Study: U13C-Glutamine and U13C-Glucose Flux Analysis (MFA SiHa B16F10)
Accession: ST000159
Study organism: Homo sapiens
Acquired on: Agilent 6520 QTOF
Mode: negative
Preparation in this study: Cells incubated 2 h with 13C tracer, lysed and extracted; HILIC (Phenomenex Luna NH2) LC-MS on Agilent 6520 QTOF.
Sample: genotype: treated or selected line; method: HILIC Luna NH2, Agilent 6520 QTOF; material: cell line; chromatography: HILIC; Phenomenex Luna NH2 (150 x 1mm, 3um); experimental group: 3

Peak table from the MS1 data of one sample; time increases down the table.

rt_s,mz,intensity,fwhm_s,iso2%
1377,296.884,1.4e3,21,-
1377,659.791,1.3e3,89,-
1378,623.823,2.2e3,120,-
1378,603.815,1.3e3,92,-
1379,319.888,2.2e3,108,-
1379,264.007,1.5e3,58,-
1379,296.879,1.2e3,11,-
1380,317.892,2.3e3,138,-
1380,684.787,1.7e3,121,-
1380,598.822,1.6e3,34,-
1380,512.801,1.3e3,23,-
1381,544.847,2.4e3,129,-
1381,362.896,1.8e3,115,-
1381,543.849,1.7e3,146,-
1381,538.804,1.6e3,58,-
1381,254.954,1.4e3,11,-
1381,350.916,1.2e3,8,-
1381,157.946,1.2e3,12,-
1382,604.813,1.9e3,253,-
1382,562.841,1.8e3,35,-
1382,390.822,1.7e3,6,-
1382,198.955,1.7e3,82,-
1383,865.739,1.4e3,177,-
1384,452.828,2.4e3,12,-
1384,537.810,2.0e3,8,-
1384,168.963,1.9e3,140,-
1384,484.880,1.3e3,83,-
1385,354.856,4.2e3,91,-
1385,330.896,2.5e3,32,-
1385,345.014,1.4e3,48,-
1385,272.937,1.3e3,14,-
1385,356.849,1.2e3,70,-
1386,330.848,4.2e3,221,-
1386,622.823,3.9e3,270,-
1386,699.802,2.2e3,10,-
1386,561.820,1.9e3,109,-
1386,422.862,1.7e3,126,-
1386,271.882,1.4e3,27,-
1387,317.894,2.0e3,7,-
1387,597.821,1.9e3,89,-
1387,312.837,1.6e3,38,-
1388,392.848,2.0e3,65,-
1388,175.957,1.7e3,120,-
1388,804.769,1.4e3,80,-
1389,556.804,1.4e3,39,-
1389,576.822,1.2e3,62,-
1389,313.898,1.1e3,67,-
1390,762.765,1.8e3,111,-
1391,382.904,1.7e3,67,-
1391,150.942,1.4e3,33,-
1392,373.860,1.2e3,17,-
1392,390.965,1.2e3,76,-
1393,614.782,1.3e3,31,-
1393,598.819,1.3e3,10,-
1395,381.906,2.5e3,107,-
1396,272.880,2.9e3,8,-
1397,759.770,2.6e3,272,-
1397,275.106,1.5e3,44,-
1397,208.072,1.4e3,51,-
1398,442.870,4.5e3,140,-
1398,260.920,3.5e3,143,-
1398,417.871,1.3e3,68,-
1399,372.866,4.5e3,198,-
1399,492.800,1.5e3,47,-
1399,450.801,1.4e3,8,-
1399,434.832,1.3e3,10,-
1399,195.032,1.2e3,39,-
1400,176.932,2.6e3,32,-
1400,332.881,2.4e3,53,-
1400,702.799,1.5e3,88,-
1400,330.996,1.5e3,91,-
1400,373.865,1.4e3,51,-
1400,733.771,1.2e3,77,-
1400,285.094,1.2e3,7,-
1401,533.812,4.3e3,169,-
1401,137.937,4.2e3,174,-
1401,598.822,1.6e3,40,-
1402,803.770,1.3e3,55,-
1403,551.815,1.8e3,32,-
1403,285.046,1.7e3,7,-
1403,484.876,1.6e3,10,-
1403,350.911,1.3e3,12,-
1403,443.874,1.2e3,9,-
1404,196.906,4.0e3,125,-
1404,674.793,1.6e3,49,-
1404,562.838,1.6e3,23,-
1405,374.854,3.4e3,169,-
1405,658.791,2.7e3,127,-
1405,664.782,1.7e3,92,-
1406,399.863,3.9e3,150,-
1406,272.932,1.3e3,22,-
1406,837.746,1.2e3,83,-
1407,657.792,3.4e3,119,-
1407,254.908,2.9e3,6,-
1407,307.082,1.6e3,8,-
1407,624.819,1.5e3,125,-
1408,254.906,3.6e3,104,-
1408,408.828,3.1e3,100,-
1408,492.799,1.7e3,8,-
1408,320.886,1.7e3,100,-
1409,353.858,4.4e3,193,-
1409,681.793,3.0e3,285,-
1409,630.790,1.6e3,99,-
1409,208.935,1.3e3,49,-
1410,270.931,2.4e3,18,-
1410,392.848,2.0e3,32,-
1411,560.807,3.4e3,139,-
1411,212.911,2.2e3,29,-
1411,350.916,1.2e3,16,-
1412,538.799,1.1e3,6,-
1413,434.839,1.2e3,17,-
1413,355.854,1.2e3,60,-
1414,176.979,1.2e3,22,-
1416,502.837,3.3e3,135,-
1416,432.832,2.3e3,150,-
1416,551.816,2.0e3,17,-
1417,683.790,2.6e3,118,-
1417,550.766,1.9e3,144,-
1418,319.888,2.2e3,27,-
1418,537.806,2.1e3,152,-
1418,450.800,1.6e3,13,-
1419,295.889,2.0e3,134,-
1420,312.985,2.4e3,218,-
1420,285.096,1.3e3,21,-
1421,700.798,3.4e3,270,-
1421,581.814,2.3e3,299,-
1421,484.881,1.4e3,29,-
1422,330.897,2.1e3,12,-
1422,174.059,2.0e3,54,-
1422,512.796,1.5e3,46,-
1422,593.778,1.3e3,94,-
1422,134.971,1.3e3,10,-
1422,576.822,1.3e3,33,-
1422,556.804,1.3e3,10,-
1423,390.815,2.0e3,9,-
1423,286.910,1.5e3,15,-
1423,198.956,1.4e3,19,-
1424,594.777,4.1e3,153,-
1424,478.837,2.1e3,153,-
1424,381.905,1.9e3,25,-
1424,742.758,1.5e3,113,-
1424,690.762,1.2e3,86,-
1424,271.881,1.1e3,26,-
1425,554.816,2.1e3,42,-
1425,562.830,1.4e3,16,-
1426,455.835,4.6e3,142,-
1426,491.802,1.7e3,80,-
1426,330.997,1.4e3,24,-
1427,999.921,4.6e3,3,-
1427,596.819,4.2e3,151,-
1427,275.881,2.8e3,116,-
1427,595.808,2.7e3,22,-
1427,431.834,2.4e3,199,-
1427,486.801,1.3e3,44,-
1428,492.801,1.7e3,19,-
1429,521.847,1.9e3,255,-
1430,595.801,2.6e3,74,-
1430,392.857,1.8e3,8,-
1430,733.775,1.4e3,40,-
1430,820.737,1.3e3,73,-
1430,193.062,1.3e3,6,-
1430,345.019,1.2e3,10,-
1430,390.870,1.2e3,12,-
1430,195.041,1.2e3,13,-
1430,486.813,1.1e3,13,-
1431,502.844,2.8e3,13,-
1431,362.907,1.4e3,9,-
1431,208.942,1.3e3,6,-
1431,582.812,1.3e3,213,-
1432,682.790,4.5e3,289,-
1432,330.857,3.4e3,13,-
1432,314.886,3.3e3,6,-
1432,312.992,2.2e3,5,-
1432,699.796,2.2e3,183,-
1432,330.903,2.2e3,14,-
1432,357.002,1.9e3,12,-
1432,319.898,1.8e3,11,-
1432,59.022,1.5e3,13,-
1432,562.840,1.4e3,11,-
1432,672.754,1.3e3,57,-
1432,114.934,1.3e3,6,-
1432,275.113,1.2e3,18,-
1433,354.864,4.1e3,13,-
1433,442.878,4.0e3,13,18
1433,478.845,2.1e3,9,-
1433,597.822,2.0e3,76,-
1433,390.974,1.2e3,13,-
1433,576.830,1.2e3,14,-
1433,438.885,1.2e3,15,-
1434,137.945,3.9e3,11,-
1434,348.868,2.5e3,13,-
1434,272.892,2.4e3,12,-
1434,432.840,2.2e3,9,-
1434,838.745,2.1e3,277,-
1434,551.820,1.8e3,15,-
1434,320.898,1.7e3,11,-
1434,235.931,1.2e3,13,-
1435,640.782,2.7e3,301,-
1435,253.030,2.3e3,13,-
1435,285.056,2.3e3,13,-
